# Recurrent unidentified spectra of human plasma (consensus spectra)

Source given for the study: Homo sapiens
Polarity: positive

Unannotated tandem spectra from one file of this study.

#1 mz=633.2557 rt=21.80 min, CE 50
299.1386 | 100
255.1124 | 44
271.1438 | 28
225.1018 | 18
239.1174 | 17
227.1175 | 17
284.1149 | 12
241.0966 | 11
240.1252 | 11
283.1072 | 11
136.0752 | 10
271.1076 | 10
253.0967 | 9
300.1424 | 9
257.1280 | 9
148.0753 | 8
212.1304 | 8
226.1098 | 8
243.1123 | 8
285.1227 | 7
267.1123 | 7
253.1330 | 7
187.0861 | 7
86.0959 | 7
120.0803 | 7
229.0967 | 6
273.1231 | 6
184.0731 | 6

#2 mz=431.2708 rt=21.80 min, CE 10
431.2707 | 100
273.2786 | 20
184.0733 | 15
255.2679 | 11
423.2730 | 7
414.2999 | 6
390.1707 | 5
408.1821 | 3
156.0765 | 3
255.2105 | 3
97.1009 | 3
111.1166 | 2
274.2817 | 2
413.3048 | 1
413.2899 | 1
415.2541 | 1

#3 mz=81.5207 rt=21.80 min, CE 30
56.9649 | 100
54.0339 | 23
79.0543 | 20
53.0387 | 19
79.0179 | 8
67.0417 | 7
55.0543 | 7
65.0386 | 2

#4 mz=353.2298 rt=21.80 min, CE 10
353.2297 | 100
352.3209 | 1
352.2187 | 1

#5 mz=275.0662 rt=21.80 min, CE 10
275.0663 | 100
275.2003 | 4
275.1621 | 4
274.2630 | 2
275.1264 | 1
274.1591 | 1
275.2732 | 1
275.2368 | 1
274.1886 | 1
274.0920 | 1

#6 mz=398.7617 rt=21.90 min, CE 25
337.2047 | 100
319.1942 | 95
338.2082 | 15
320.1976 | 15
360.2208 | 15
86.0958 | 10
184.0728 | 8
313.2047 | 7
357.1725 | 3
331.2155 | 3
361.2239 | 2
375.1840 | 2

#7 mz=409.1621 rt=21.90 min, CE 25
409.1621 | 100
184.0730 | 1

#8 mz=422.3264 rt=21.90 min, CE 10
422.3263 | 100
155.0102 | 1
184.0732 | 1
158.0963 | 1

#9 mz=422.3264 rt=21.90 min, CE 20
422.3262 | 100
158.0964 | 9
184.0732 | 6
85.0285 | 6
287.0654 | 5
214.0863 | 4
60.0808 | 3
95.0855 | 2
109.1011 | 2
81.0698 | 2
363.2528 | 2
167.0856 | 1
266.1749 | 1
123.1166 | 1
155.0104 | 1
387.1728 | 1
266.0468 | 1
405.2172 | 1
137.1323 | 1
349.1983 | 1

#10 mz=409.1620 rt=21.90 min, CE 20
409.1619 | 100
409.2563 | 1

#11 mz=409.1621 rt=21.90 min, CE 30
409.1620 | 100
167.0847 | 1
184.0726 | 1
95.0848 | 1
289.1042 | 1

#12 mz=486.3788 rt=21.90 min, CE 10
486.3786 | 100
359.2060 | 1

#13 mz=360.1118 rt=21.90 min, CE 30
337.0958 | 100
355.1065 | 52
227.0221 | 22
245.0328 | 17
360.1119 | 15
203.0584 | 14
338.0992 | 8
221.0691 | 7
319.0850 | 6
293.1058 | 6
356.1100 | 4
250.0383 | 3
209.0115 | 3
185.0477 | 3

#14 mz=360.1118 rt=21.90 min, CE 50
245.0328 | 100
250.0382 | 50
227.0222 | 45
268.0489 | 39
203.0584 | 34
56.9634 | 32
226.0745 | 26
273.0543 | 26
201.0428 | 25
221.0691 | 23
224.0589 | 16
183.0321 | 14
162.0191 | 13
249.0906 | 12
185.0351 | 10
206.0482 | 9
244.0852 | 8
291.0649 | 6
180.0297 | 6
247.0748 | 5
208.0514 | 4
208.0639 | 4
246.0362 | 4
55.0528 | 3
251.0419 | 3
327.1114 | 3
314.0813 | 3
337.0960 | 3

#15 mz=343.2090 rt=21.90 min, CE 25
343.2089 | 100
343.1667 | 2

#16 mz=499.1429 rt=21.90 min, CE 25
305.0695 | 100
499.1435 | 81
323.0801 | 64
375.2505 | 52
146.9817 | 38
261.0797 | 24
287.0589 | 20
243.0691 | 17
328.0854 | 11
306.0726 | 8
359.2582 | 7
184.0732 | 6
324.0834 | 5
335.2578 | 5
376.2538 | 5
346.0962 | 5
285.2210 | 4
259.0639 | 4
437.2061 | 4
104.1069 | 3
267.2109 | 3
473.1640 | 3
269.0480 | 3
284.0959 | 3
455.2175 | 2
56.9646 | 2
279.0905 | 2
62.0601 | 2

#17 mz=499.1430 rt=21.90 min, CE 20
499.1432 | 100
305.0695 | 23
323.0801 | 13
375.2505 | 12
359.2580 | 7
146.9818 | 6
287.0589 | 5
285.2212 | 4
261.0797 | 3
184.0733 | 3
328.0852 | 2
62.0602 | 2
267.2105 | 2
473.1635 | 2
306.0730 | 2
243.0695 | 2
324.0830 | 1
376.2537 | 1
455.2162 | 1
346.0960 | 1
104.1069 | 1
439.2243 | 1
328.2629 | 1
201.1639 | 1
243.2106 | 1
437.2060 | 1
457.2352 | 1

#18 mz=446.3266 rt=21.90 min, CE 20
446.3262 | 100
184.0732 | 14
85.0284 | 8
301.1260 | 5
165.0908 | 4
60.0807 | 4
357.1878 | 4
167.0853 | 3
441.1240 | 3
89.0595 | 3
133.0856 | 3
428.3163 | 2
95.0853 | 2
81.0697 | 2
121.0645 | 2
121.1009 | 2
85.1009 | 2
390.1730 | 2
109.1010 | 2
162.0216 | 1
71.0854 | 1
97.1011 | 1
119.0851 | 1
429.2999 | 1
271.2054 | 1
177.1118 | 1
135.1168 | 1
133.1008 | 1

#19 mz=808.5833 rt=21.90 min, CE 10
808.5824 | 100
184.0702 | 9
148.3613 | 1
148.3834 | 1

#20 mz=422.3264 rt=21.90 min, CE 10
422.3262 | 100
287.0652 | 1

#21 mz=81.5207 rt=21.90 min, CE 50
56.9648 | 100
54.0339 | 46
53.0386 | 35
67.0417 | 20
79.0543 | 16
55.0542 | 7
79.0178 | 5
66.0463 | 3
65.0386 | 3
51.0229 | 2

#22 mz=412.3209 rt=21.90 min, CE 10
412.3210 | 100

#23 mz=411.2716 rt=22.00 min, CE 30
411.2715 | 100
184.0732 | 5
370.1979 | 4
369.1947 | 4
319.1943 | 2
86.0964 | 2
353.2295 | 2
104.1067 | 1
388.2801 | 1
337.2047 | 1
109.1010 | 1
95.0854 | 1
388.2087 | 1
387.2049 | 1
81.0697 | 1
337.2528 | 1
177.0910 | 1
121.1010 | 1

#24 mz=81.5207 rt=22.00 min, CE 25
56.9649 | 100
54.0339 | 28
79.0543 | 24
53.0386 | 15
79.0180 | 10
55.0543 | 6
67.0417 | 4
70.0126 | 2

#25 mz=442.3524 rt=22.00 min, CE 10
442.3525 | 100
315.1798 | 2
360.1246 | 1
316.1833 | 1

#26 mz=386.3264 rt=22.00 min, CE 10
386.3263 | 100
346.1084 | 1
105.0696 | 1
350.3054 | 1
363.1663 | 1

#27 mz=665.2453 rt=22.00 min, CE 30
315.0967 | 100
298.1064 | 64
315.1323 | 62
184.0720 | 60
233.0909 | 32
270.1114 | 31
529.2073 | 19
341.1121 | 17
257.0908 | 15
205.0960 | 13
511.1980 | 13
229.0960 | 13
587.2129 | 12
291.0966 | 12
188.0694 | 12
297.1224 | 12
162.0536 | 12
299.1017 | 10
530.1890 | 10
89.0582 | 10
172.0745 | 9
507.2999 | 9
230.1037 | 9
569.2029 | 8
333.1068 | 8
227.1984 | 8
232.0831 | 7
231.1118 | 7

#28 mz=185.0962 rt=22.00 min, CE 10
185.0962 | 100
170.0726 | 4
117.9797 | 1
143.9968 | 1
161.9695 | 1
86.0963 | 1
143.9588 | 1
85.0284 | 1
162.0073 | 1
154.0777 | 1
114.0549 | 1
155.0855 | 1
99.9691 | 1

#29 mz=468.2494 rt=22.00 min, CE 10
468.2489 | 100
343.1647 | 5
450.3221 | 2
344.1689 | 1
432.3106 | 1

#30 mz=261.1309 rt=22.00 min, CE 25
261.1309 | 100
237.9084 | 1

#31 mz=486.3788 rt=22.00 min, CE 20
486.3786 | 100
343.2835 | 3
133.0847 | 2
468.2183 | 2
89.0584 | 2
440.2197 | 2
409.2942 | 1
184.0721 | 1
165.0896 | 1
359.2060 | 1
60.0792 | 1
177.1108 | 1
291.2313 | 1
439.8431 | 1
360.2097 | 1
148.0025 | 1
309.2756 | 1

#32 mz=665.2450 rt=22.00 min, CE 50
184.0731 | 100
86.0963 | 77
162.0547 | 65
241.0969 | 54
252.1014 | 52
84.0806 | 49
187.0863 | 46
70.0650 | 35
124.9997 | 33
205.0969 | 30
270.1123 | 29
172.0753 | 29
229.0971 | 28
188.0704 | 28
269.0917 | 28
215.0812 | 24
120.0807 | 23
315.0970 | 23
253.0966 | 22
162.0911 | 22
101.0231 | 21
136.0756 | 20
189.1021 | 20
160.0754 | 18
161.0707 | 18
84.0443 | 18
233.0918 | 18
295.1078 | 15

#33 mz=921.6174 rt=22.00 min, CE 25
472.3012 | 100
473.3045 | 9
184.0702 | 5
86.0931 | 4
129.0990 | 3
70.0617 | 3
490.3003 | 3
84.0774 | 3
120.0774 | 2

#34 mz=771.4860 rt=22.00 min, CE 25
771.4865 | 100
385.3466 | 41
561.3787 | 17
184.0733 | 15
141.0183 | 10
386.3504 | 6
70.0653 | 5
86.0966 | 4
367.3360 | 4
81.0698 | 4
295.1178 | 4
257.2264 | 4
72.0807 | 4
89.0596 | 3
562.3820 | 3
161.1323 | 3
383.3297 | 2
121.0646 | 2
104.1069 | 2
414.1477 | 2
129.1020 | 2
149.0235 | 2
543.3688 | 2
110.0712 | 2
159.0288 | 2
135.1167 | 2
189.1637 | 2
203.1791 | 2

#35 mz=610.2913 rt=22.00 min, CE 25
104.1071 | 100
184.0731 | 30
273.0065 | 27
131.0495 | 23
428.2014 | 23
505.2484 | 23
311.1358 | 19
410.1902 | 19
523.2603 | 19
487.2376 | 15
323.1370 | 14
355.0700 | 13
469.2280 | 12
303.1707 | 12
446.2115 | 12
298.1434 | 10
556.1160 | 7
289.9719 | 7
528.1245 | 7
593.3367 | 6
86.0964 | 6
574.1272 | 6
271.9616 | 6
569.1505 | 6
416.1541 | 6
240.0999 | 5
417.1570 | 5
466.2352 | 5

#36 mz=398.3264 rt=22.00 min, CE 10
398.3264 | 100
398.7617 | 1

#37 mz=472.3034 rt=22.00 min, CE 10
472.3034 | 100

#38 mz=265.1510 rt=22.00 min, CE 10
254.1446 | 100
189.1272 | 84
191.1429 | 46
156.0652 | 34
147.1165 | 34
247.1691 | 24
245.1395 | 23
247.1327 | 21
241.9200 | 20
190.1306 | 17
256.1458 | 13
247.2055 | 8
135.0025 | 7
247.2416 | 7
76.0390 | 6
242.1060 | 5
161.1323 | 4
182.9019 | 4

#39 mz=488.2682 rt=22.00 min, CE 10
488.2685 | 100
488.3736 | 2
487.3816 | 1

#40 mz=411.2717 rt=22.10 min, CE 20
411.2715 | 100
370.1981 | 2
184.0732 | 2
369.1948 | 2
388.2800 | 1
388.2086 | 1
104.1067 | 1
387.2054 | 1
337.2524 | 1

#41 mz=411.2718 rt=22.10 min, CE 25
411.2716 | 100
184.0732 | 3
370.1985 | 2
369.1947 | 2
388.2799 | 1
104.1067 | 1
319.1944 | 1
353.2298 | 1
388.2091 | 1

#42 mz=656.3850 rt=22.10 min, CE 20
287.2932 | 100
269.2826 | 19
445.3151 | 12
288.2966 | 8
97.0994 | 7
111.1151 | 7
141.0165 | 7
125.1308 | 4
159.0271 | 4
83.0837 | 3
139.1464 | 2
71.0837 | 2

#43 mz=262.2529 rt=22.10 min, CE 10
262.2529 | 100
262.1351 | 2

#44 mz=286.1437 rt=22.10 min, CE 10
286.1438 | 100
201.0548 | 3

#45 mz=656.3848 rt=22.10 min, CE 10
445.3153 | 100
287.2937 | 65
656.3845 | 15
463.3256 | 14
446.3192 | 11
288.2971 | 4

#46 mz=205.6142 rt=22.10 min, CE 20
185.1011 | 100
194.1063 | 64
176.0958 | 20
182.1063 | 10
203.1117 | 9
173.1011 | 6
145.1013 | 6
164.0958 | 4
159.1037 | 3
121.1013 | 3
167.0906 | 3
187.1118 | 3
187.1482 | 3
131.0856 | 3
157.0881 | 3
56.9650 | 3
170.0960 | 3
197.1108 | 3
69.0700 | 2
135.1169 | 2
107.0856 | 2
159.1167 | 2
93.0700 | 2

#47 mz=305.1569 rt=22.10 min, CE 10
305.1568 | 100
229.1584 | 6
265.1509 | 4
211.1478 | 3
230.1617 | 1
231.1741 | 1
76.0385 | 1
212.1511 | 1
187.1475 | 1

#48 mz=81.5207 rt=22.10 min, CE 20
56.9648 | 100
54.0339 | 38
79.0543 | 18
79.0180 | 10
53.0386 | 9
55.0542 | 3

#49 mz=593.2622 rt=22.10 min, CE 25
308.1245 | 100
349.1511 | 31
309.1279 | 8
326.1352 | 2
350.1541 | 2
184.0718 | 2

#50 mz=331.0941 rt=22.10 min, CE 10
331.0940 | 100
313.2734 | 1

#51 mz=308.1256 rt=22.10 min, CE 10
308.1256 | 100
307.1883 | 9
307.2630 | 2
307.2255 | 1
308.1909 | 1
308.2947 | 1
308.2222 | 1
